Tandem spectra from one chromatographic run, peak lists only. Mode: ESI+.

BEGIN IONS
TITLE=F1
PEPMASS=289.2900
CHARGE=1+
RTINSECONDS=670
88.1105 388
89.1061 54
102.1307 198
106.1346 999
107.1151 168
244.3006 118
END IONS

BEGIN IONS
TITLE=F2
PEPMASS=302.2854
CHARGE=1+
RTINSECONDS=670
104.0960 198
131.1067 136
132.1239 636
173.1401 131
183.1416 208
201.1498 999
202.1393 392
228.2357 100
246.2439 161
285.2581 900
END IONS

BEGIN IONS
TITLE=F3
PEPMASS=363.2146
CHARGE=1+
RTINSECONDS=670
121.1219 112
241.2231 84
267.3063 270
269.3249 141
281.3195 167
291.2937 169
297.3326 226
309.3461 588
327.3604 999
345.3452 590
END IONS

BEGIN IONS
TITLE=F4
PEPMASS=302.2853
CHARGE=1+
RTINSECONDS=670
103.1196 113
104.0815 250
131.0903 182
132.0931 785
173.1464 139
183.1365 216
201.1435 999
202.1438 409
246.2687 152
285.2683 808
END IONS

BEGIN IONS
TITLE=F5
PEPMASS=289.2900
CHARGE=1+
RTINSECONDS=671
89.1111 38
102.1297 197
106.1130 999
107.1110 137
271.3419 636
272.0073 27
END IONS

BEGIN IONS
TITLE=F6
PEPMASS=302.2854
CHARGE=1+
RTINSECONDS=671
103.0780 119
104.0717 263
131.1077 188
132.0917 845
173.1282 126
183.1676 232
201.1729 999
202.1508 428
246.2596 156
285.2685 669
END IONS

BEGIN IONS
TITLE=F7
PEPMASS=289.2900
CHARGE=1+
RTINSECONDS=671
88.1141 999
107.1163 277
226.2741 65
END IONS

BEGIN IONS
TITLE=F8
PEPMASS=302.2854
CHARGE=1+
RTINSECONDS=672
104.1063 295
131.1194 179
132.1125 808
158.1523 134
173.1252 115
183.1398 234
201.1378 999
202.1310 419
246.2784 160
285.2591 619
END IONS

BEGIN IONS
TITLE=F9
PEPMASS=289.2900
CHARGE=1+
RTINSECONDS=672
107.1306 999
188.1274 25
201.2473 22
202.1857 64
215.2741 67
246.1877 22
257.1735 43
266.8258 43
272.2904 36
END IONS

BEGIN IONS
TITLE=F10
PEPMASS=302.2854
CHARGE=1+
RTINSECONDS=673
103.1232 118
104.1116 297
131.1274 226
132.1180 848
173.1560 127
183.1571 225
201.1745 999
202.1703 473
246.3091 182
285.2794 596
END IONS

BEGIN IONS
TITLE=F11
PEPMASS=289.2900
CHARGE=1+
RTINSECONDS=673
88.1050 410
89.1246 39
102.1302 203
106.1091 999
107.1177 107
226.2855 28
271.3362 580
END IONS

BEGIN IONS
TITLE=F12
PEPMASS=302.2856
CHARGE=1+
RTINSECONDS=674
104.1018 278
131.1464 175
132.1330 833
158.1659 121
173.1432 110
183.1732 208
201.1855 999
202.1752 406
246.2987 177
285.2800 515
END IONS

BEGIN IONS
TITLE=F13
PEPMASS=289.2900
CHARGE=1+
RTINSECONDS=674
106.1280 999
107.1322 107
271.3394 584
271.9611 23
END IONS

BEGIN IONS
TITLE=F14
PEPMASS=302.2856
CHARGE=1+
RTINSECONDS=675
103.1231 127
104.1163 318
131.1559 219
132.1431 906
173.1776 125
183.1628 208
201.1825 999
202.1693 420
246.2730 183
285.2906 508
END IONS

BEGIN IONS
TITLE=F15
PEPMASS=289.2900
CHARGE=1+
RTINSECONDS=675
89.1155 348
107.1230 999
118.1414 97
188.2235 50
201.2388 73
203.2494 27
229.2702 34
243.2496 30
257.1320 57
272.3071 41
END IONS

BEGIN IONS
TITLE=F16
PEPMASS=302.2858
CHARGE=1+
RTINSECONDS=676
104.1377 295
131.1652 204
132.1616 860
158.1759 120
173.1864 125
183.1925 205
201.2104 999
202.1965 445
246.3122 147
285.3118 423
END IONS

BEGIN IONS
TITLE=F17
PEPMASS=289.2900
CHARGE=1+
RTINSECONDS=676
107.1268 999
131.1074 44
203.1900 55
215.2468 62
253.2283 40
256.8393 160
259.1535 59
272.2517 42
274.1260 41
286.3495 36
END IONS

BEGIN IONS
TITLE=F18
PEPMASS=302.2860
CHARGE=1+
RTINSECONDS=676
104.1008 301
131.1138 220
132.1259 890
158.1619 123
173.1298 141
183.1426 232
201.1549 999
202.1234 451
246.2625 170
285.2505 402
END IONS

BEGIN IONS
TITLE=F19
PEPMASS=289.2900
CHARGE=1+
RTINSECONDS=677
89.1208 485
90.1025 104
103.0982 326
107.1259 999
119.1276 90
202.2473 95
215.2511 75
233.1543 70
257.1382 102
272.1590 113
END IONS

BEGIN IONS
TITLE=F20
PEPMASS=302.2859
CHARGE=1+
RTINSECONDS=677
103.1397 124
131.1647 216
132.1543 827
158.1875 119
173.1813 117
183.2040 230
201.1851 999
202.1775 413
246.3075 154
285.2850 349
END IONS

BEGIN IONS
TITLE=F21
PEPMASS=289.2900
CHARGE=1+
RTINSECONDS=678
107.1447 999
118.1343 190
119.1541 148
184.2229 91
232.2681 86
233.2871 73
243.2049 110
257.1790 229
259.2347 77
272.0315 373
END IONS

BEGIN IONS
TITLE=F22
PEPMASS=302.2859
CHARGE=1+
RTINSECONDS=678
104.0870 320
131.1504 237
132.1167 852
158.1399 133
173.1274 135
183.1509 216
201.1626 999
202.1483 442
246.3010 189
285.2538 303
END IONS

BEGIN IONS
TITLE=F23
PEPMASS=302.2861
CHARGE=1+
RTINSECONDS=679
103.0897 119
104.0680 295
131.0975 199
132.0874 843
173.1460 123
183.1180 218
201.1438 999
202.1362 446
246.2599 162
285.2320 251
END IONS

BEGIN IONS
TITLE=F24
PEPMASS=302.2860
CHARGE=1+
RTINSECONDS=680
104.0779 340
131.0815 236
132.0817 987
158.1216 137
173.1057 146
183.1271 240
201.1412 999
202.1479 452
246.2436 161
285.2169 209
END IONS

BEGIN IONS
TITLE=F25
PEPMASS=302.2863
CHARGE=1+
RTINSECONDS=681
103.1044 133
104.1018 348
131.1176 260
132.0854 999
158.1433 176
183.1442 227
201.1301 919
202.1383 467
246.2360 163
285.2281 149
END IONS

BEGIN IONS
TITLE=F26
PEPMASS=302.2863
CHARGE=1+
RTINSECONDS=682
104.1161 314
131.1593 267
132.1586 999
158.1730 150
173.2070 116
183.1956 177
201.2032 850
202.1890 352
246.3032 145
285.2896 91
END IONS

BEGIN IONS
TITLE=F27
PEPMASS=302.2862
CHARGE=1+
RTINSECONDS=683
103.0918 128
104.0854 315
131.1265 260
132.0984 999
158.1195 164
173.1457 134
183.1581 174
201.1661 774
202.1231 313
246.2614 123
END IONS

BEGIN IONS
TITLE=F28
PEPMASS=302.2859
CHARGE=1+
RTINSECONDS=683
103.1296 137
104.1208 351
131.1256 222
132.1222 999
158.1593 160
173.1630 115
176.1734 129
183.1832 175
201.1592 767
202.1719 310
END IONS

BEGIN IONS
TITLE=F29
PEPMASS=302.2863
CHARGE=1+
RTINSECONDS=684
103.0924 135
104.1016 328
131.1300 269
132.1183 999
158.1632 173
183.1659 173
201.1707 863
202.1573 394
246.2772 135
284.3298 154
END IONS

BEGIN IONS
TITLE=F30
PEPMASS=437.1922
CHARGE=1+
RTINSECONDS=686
243.1844 36
259.1986 27
303.2428 999
304.2329 39
377.3439 53
391.4162 39
405.3019 46
407.3105 99
418.4804 31
419.3648 115
END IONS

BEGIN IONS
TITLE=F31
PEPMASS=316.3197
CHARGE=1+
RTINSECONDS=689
102.1021 57
106.1033 169
271.1151 20
272.3100 51
298.3690 999
299.3731 113
END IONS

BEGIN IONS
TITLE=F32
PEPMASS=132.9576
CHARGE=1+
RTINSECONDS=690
87.0920 131
88.9400 999
90.0216 39
91.1221 41
101.0562 832
105.1115 336
END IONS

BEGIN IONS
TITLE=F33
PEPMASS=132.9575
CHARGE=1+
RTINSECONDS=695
86.1225 25
88.9468 973
90.0140 46
91.1114 63
101.0151 999
105.0778 311
106.1191 24
119.0382 33
END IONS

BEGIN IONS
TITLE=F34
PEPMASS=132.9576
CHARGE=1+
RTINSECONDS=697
87.0831 52
88.9826 937
90.0090 27
91.0695 53
101.0145 999
103.0586 23
105.0863 289
119.0495 27
END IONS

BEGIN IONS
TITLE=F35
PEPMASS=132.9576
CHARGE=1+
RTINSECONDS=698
88.0655 50
88.9893 905
101.0106 999
105.1405 290
END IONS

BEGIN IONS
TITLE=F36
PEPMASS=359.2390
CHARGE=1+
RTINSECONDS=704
185.1057 339
247.2672 96
299.1014 999
303.1735 134
309.3493 119
313.2350 177
314.3525 121
315.3406 174
327.3040 474
341.3528 704
END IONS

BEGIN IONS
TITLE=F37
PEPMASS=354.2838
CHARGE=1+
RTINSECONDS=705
103.1038 999
175.0792 864
337.3018 205
END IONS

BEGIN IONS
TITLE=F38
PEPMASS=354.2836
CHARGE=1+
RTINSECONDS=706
103.0921 999
175.1295 860
337.3691 206
END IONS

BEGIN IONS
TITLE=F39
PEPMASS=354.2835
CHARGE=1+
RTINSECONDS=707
103.1114 999
175.1006 874
337.3317 235
END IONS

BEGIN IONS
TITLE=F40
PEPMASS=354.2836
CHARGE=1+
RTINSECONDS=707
103.1076 999
175.1528 856
322.0956 21
337.3615 238
END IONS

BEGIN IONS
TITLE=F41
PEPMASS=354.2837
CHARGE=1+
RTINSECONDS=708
175.1313 999
337.3534 242
END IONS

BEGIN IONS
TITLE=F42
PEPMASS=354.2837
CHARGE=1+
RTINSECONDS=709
103.1023 999
175.0719 872
337.1999 259
END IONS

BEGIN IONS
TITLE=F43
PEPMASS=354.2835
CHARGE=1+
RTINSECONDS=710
103.0998 999
175.1064 899
336.6699 53
337.3607 195
END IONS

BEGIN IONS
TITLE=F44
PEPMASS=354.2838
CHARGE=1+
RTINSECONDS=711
175.1379 999
337.3810 270
END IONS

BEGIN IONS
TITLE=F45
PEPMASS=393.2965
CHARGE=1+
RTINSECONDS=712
281.2363 999
347.1679 44
348.2171 27
349.3419 21
357.3477 25
361.3344 58
375.3867 104
END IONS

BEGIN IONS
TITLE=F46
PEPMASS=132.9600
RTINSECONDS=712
87.0830 45
88.0157 27
88.9515 677
89.9285 24
101.0245 999
105.0988 134
119.0727 26
END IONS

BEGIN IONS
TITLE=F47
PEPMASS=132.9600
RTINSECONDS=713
86.9999 59
88.9663 686
101.0070 999
105.1271 104
118.9702 22
END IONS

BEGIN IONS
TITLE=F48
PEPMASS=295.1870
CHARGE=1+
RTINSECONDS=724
183.0939 411
232.9178 999
237.1841 50
238.2228 42
251.1066 85
252.3140 41
263.3021 276
264.2495 84
265.1394 112
277.3167 461
END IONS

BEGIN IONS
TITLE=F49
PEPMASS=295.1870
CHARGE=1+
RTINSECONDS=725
183.0439 491
232.9041 999
250.2505 56
251.0740 71
262.3153 49
263.3056 205
264.3260 49
265.2598 106
267.3130 58
277.2589 371
END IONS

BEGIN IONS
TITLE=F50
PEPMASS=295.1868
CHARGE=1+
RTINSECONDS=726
183.0628 852
232.9111 999
237.2255 52
250.8961 93
252.2828 47
263.3225 257
264.2827 79
265.2318 109
267.1910 48
277.3044 410
END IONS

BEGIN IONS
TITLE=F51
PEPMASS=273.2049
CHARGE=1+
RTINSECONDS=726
129.1455 58
143.0720 685
161.0842 999
215.2020 33
227.2253 31
228.2442 25
229.1790 34
230.1443 37
241.2687 162
END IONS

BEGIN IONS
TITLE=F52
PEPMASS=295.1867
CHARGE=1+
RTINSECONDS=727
183.0234 848
232.9009 999
245.2513 72
250.3094 58
251.0331 101
263.2357 229
264.1797 102
265.0739 180
277.2361 447
280.0985 54
END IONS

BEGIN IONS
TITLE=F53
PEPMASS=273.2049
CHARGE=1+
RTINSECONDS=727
129.0790 52
143.1158 721
161.0887 999
215.2714 32
216.1624 22
227.2611 25
229.2024 28
230.2351 33
241.1642 155
END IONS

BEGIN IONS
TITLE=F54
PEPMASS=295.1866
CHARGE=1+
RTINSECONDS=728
183.0100 925
232.8901 999
250.2321 64
251.0458 126
252.2310 60
263.2928 281
264.2970 64
265.0576 184
267.1944 88
277.1989 422
END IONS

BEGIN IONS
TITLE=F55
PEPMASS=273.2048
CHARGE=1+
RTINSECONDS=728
111.1278 35
129.0529 68
143.0326 800
161.0507 999
227.1526 20
228.1828 39
229.1218 30
230.2682 24
241.1298 164
242.1694 22
END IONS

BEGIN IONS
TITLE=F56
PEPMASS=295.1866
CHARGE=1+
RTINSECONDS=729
183.0814 775
232.9094 999
251.0531 91
254.2170 65
263.2868 235
264.3253 66
265.2882 78
267.2145 73
277.3101 338
280.3242 68
END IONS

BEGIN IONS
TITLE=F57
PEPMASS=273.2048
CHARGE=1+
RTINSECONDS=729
111.1344 33
129.0898 64
143.0618 713
161.0498 999
215.1993 26
227.2132 28
228.1425 26
229.2552 36
230.1542 22
241.1556 148
END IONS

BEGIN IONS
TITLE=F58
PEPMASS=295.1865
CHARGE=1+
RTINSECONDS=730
183.0278 699
232.8939 999
234.0176 53
238.2183 52
251.0215 58
252.1673 68
254.0918 48
263.3102 182
265.1873 96
277.2531 199
END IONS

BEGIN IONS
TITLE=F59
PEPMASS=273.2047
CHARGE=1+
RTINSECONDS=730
111.0945 37
129.0820 64
143.0909 708
161.0621 999
215.2325 43
227.2409 39
228.1963 41
229.1582 26
230.1555 42
241.2086 183
END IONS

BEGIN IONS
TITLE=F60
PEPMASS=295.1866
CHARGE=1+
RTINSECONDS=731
183.0587 737
232.8764 999
233.8324 61
251.1833 102
253.2258 40
262.2934 39
263.3021 200
265.2246 69
277.2847 285
280.3109 47
END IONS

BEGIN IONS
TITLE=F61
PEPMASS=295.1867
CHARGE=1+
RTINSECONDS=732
183.0406 625
222.9975 55
232.9133 999
238.2684 62
251.1588 112
263.3066 153
264.3199 102
265.1493 55
267.2188 57
277.2843 333
END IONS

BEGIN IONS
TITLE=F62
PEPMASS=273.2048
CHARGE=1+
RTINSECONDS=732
111.0676 52
129.0805 62
143.0847 721
161.0881 999
215.2095 40
228.2383 37
229.1745 39
230.2073 36
241.2184 150
255.2953 43
END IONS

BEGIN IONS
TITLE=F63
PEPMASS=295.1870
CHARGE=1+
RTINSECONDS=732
183.0683 770
232.9368 999
233.8546 65
245.2929 51
251.1154 75
263.2546 286
264.2030 70
265.0265 117
267.1646 52
277.2401 184
END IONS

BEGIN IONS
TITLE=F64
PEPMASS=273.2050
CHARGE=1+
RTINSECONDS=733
111.1369 40
129.0954 70
143.0741 720
161.0647 999
215.2598 27
228.1414 34
229.2512 29
230.1757 36
231.1366 28
241.1714 145
END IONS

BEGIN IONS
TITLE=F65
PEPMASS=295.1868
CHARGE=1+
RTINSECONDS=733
183.0169 634
232.8989 999
238.2620 70
251.1531 87
252.2892 79
253.1977 73
263.1352 262
264.2761 87
265.1629 122
267.2027 82
END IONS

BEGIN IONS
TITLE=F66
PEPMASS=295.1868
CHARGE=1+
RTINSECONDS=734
183.0133 566
232.8869 999
233.9102 83
238.2742 46
251.1325 140
252.2751 60
264.2372 75
265.1435 186
267.1759 62
277.2404 347
END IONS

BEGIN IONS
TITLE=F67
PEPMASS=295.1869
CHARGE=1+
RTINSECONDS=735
183.0381 286
232.8593 999
233.9384 45
238.2097 67
251.1273 74
263.2081 114
264.1095 44
265.1317 124
266.2031 56
277.2898 196
END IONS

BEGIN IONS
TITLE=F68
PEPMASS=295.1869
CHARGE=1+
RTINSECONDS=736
183.0183 305
232.8997 999
233.8283 64
238.2159 62
251.1685 73
252.1282 49
263.2562 176
265.1555 90
267.2171 56
277.2572 241
END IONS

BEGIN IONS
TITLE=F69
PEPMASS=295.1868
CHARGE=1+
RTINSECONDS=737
183.0038 198
218.9896 44
232.8874 999
233.8881 58
251.0416 55
263.2673 146
264.2056 38
265.0838 83
267.1890 53
277.2457 196
END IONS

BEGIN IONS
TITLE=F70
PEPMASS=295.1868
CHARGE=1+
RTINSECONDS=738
183.0719 120
218.9250 40
232.9194 999
233.9023 77
251.1029 73
263.1309 130
264.2033 62
265.1432 79
267.1586 50
277.2911 176
END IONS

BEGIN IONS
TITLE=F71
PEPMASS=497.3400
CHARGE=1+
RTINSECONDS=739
478.6941 999
480.3596 23
END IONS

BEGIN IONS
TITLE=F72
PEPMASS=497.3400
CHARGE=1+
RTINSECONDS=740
185.1234 40
478.6784 999
479.5266 606
END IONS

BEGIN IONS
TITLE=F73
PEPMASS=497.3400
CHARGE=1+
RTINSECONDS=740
185.1132 37
478.6713 999
479.4347 377
END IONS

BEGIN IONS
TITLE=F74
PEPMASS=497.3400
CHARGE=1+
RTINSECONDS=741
185.1074 34
478.6729 999
479.4270 293
END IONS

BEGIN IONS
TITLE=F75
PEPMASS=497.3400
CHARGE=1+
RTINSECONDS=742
184.0770 928
185.0690 86
479.3935 999
END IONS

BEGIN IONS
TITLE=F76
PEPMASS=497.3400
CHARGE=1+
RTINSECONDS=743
185.1014 34
478.6572 999
479.4195 368
END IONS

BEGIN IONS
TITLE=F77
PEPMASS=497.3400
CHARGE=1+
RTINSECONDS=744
184.1013 849
185.0834 80
479.3819 999
480.0436 41
END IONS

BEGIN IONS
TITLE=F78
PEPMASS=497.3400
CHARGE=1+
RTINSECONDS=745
185.1107 30
478.6757 999
479.3908 260
END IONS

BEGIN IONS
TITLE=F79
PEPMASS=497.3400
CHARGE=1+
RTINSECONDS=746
184.1019 298
185.0774 24
478.5138 999
479.3743 371
END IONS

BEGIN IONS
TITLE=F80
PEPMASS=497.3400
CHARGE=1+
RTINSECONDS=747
185.1183 27
478.7213 999
479.4443 198
END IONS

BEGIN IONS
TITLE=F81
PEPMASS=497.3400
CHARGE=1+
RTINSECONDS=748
184.0646 269
478.5811 999
479.3449 244
END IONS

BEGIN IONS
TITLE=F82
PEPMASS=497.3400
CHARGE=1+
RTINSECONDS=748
185.1161 32
478.6661 999
479.4407 373
END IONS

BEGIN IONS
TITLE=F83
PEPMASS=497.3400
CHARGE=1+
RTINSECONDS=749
184.1223 313
185.1068 24
478.6850 999
479.4452 281
END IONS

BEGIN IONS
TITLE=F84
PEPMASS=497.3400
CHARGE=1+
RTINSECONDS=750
184.1323 445
185.0992 45
478.4518 999
479.3950 585
480.0515 21
END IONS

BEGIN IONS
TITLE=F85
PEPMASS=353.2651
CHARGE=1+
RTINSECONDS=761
293.1223 741
307.3162 444
308.2552 586
309.2272 500
310.2380 387
320.3872 287
323.1947 999
325.1963 544
335.3724 888
337.2262 191
END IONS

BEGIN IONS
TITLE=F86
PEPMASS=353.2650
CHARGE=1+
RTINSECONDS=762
277.1252 301
293.0562 695
307.3301 860
309.2703 429
310.3444 517
322.3192 586
323.0963 999
325.1925 755
335.3955 459
338.2031 339
END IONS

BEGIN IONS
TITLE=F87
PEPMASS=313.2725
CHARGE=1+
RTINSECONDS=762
95.1265 392
109.1407 378
111.1365 66
137.1396 158
151.1779 75
165.1706 70
221.2775 98
239.2616 432
257.3113 999
281.3528 174
END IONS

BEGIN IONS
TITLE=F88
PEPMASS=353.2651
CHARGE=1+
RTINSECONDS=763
293.1772 539
307.3387 460
308.2968 307
309.1963 340
320.3312 367
321.2686 530
322.9207 999
325.1335 323
335.4137 740
336.3637 659
END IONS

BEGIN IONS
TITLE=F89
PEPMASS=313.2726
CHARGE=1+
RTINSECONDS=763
109.1477 804
111.1435 158
123.1672 601
125.1450 179
137.1471 355
151.1606 194
165.1817 161
221.2545 165
239.2709 999
281.3378 456
END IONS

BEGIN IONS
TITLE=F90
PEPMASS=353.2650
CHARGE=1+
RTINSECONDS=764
293.0266 743
297.2236 508
307.3231 655
309.2401 432
310.3436 562
311.1240 999
321.3833 520
323.1382 705
325.1682 626
334.3444 382
END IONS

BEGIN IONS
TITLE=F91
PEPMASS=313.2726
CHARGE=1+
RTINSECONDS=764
95.1039 358
111.1453 69
123.1371 263
125.1576 81
137.1240 141
151.1588 71
221.2520 81
239.2726 396
257.2729 999
281.2614 219
END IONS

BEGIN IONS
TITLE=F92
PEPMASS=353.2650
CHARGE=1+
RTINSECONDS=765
277.2283 390
293.1100 603
294.2042 195
295.2770 327
308.2907 436
309.3083 695
310.3695 478
323.0035 977
324.3815 193
325.2859 999
END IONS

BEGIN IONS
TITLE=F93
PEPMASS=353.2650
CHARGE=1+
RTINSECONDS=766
292.3525 284
293.1123 484
295.2828 387
308.3174 346
309.2422 599
310.3040 592
321.3029 620
322.8616 999
325.1678 502
327.1679 283
END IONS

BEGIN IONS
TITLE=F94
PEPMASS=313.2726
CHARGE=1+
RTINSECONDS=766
95.1184 425
97.1365 141
111.1319 65
123.1570 284
137.1571 147
165.1867 81
221.2620 92
239.2849 411
257.3088 999
281.3181 259
END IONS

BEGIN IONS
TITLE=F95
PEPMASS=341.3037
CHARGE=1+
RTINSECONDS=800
109.1292 999
111.0917 572
123.1217 808
125.1273 170
137.1464 519
151.1303 264
165.1552 175
249.2552 320
267.3063 941
309.2829 218
END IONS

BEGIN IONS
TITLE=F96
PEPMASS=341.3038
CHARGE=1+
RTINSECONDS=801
123.1669 999
151.1776 350
165.1994 182
187.1897 207
201.1891 234
215.1813 226
249.3115 459
286.0010 182
309.3413 388
323.3871 185
END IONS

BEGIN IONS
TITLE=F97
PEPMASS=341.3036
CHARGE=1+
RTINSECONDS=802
103.1082 40
109.1473 296
123.1266 228
137.1435 142
151.1508 79
201.1392 55
215.2372 49
267.3170 273
285.3370 999
309.2850 69
END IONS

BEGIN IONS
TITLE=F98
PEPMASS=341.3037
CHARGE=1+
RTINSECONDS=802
123.1446 926
125.1418 188
137.1613 596
151.1715 306
193.2043 200
215.1685 178
229.2717 171
249.2931 426
267.3109 999
309.3800 340
END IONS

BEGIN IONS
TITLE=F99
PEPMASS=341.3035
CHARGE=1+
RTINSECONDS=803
109.1156 233
123.1485 197
137.1339 132
151.1555 74
165.1448 48
187.1798 40
249.3090 109
285.3147 999
309.2244 80
323.2574 41
END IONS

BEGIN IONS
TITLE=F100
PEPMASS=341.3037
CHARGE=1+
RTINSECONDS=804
109.1171 252
111.1412 172
123.1311 208
137.1609 131
151.1465 61
165.1747 46
187.1004 46
267.3174 232
285.3538 999
309.3321 82
END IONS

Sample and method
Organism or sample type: Homo sapiens
Acquired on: LTQ Orbitrap Velos (Thermo Scientific)
Study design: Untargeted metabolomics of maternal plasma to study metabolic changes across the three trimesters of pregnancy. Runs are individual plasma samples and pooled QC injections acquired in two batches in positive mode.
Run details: material: maternal plasma
Data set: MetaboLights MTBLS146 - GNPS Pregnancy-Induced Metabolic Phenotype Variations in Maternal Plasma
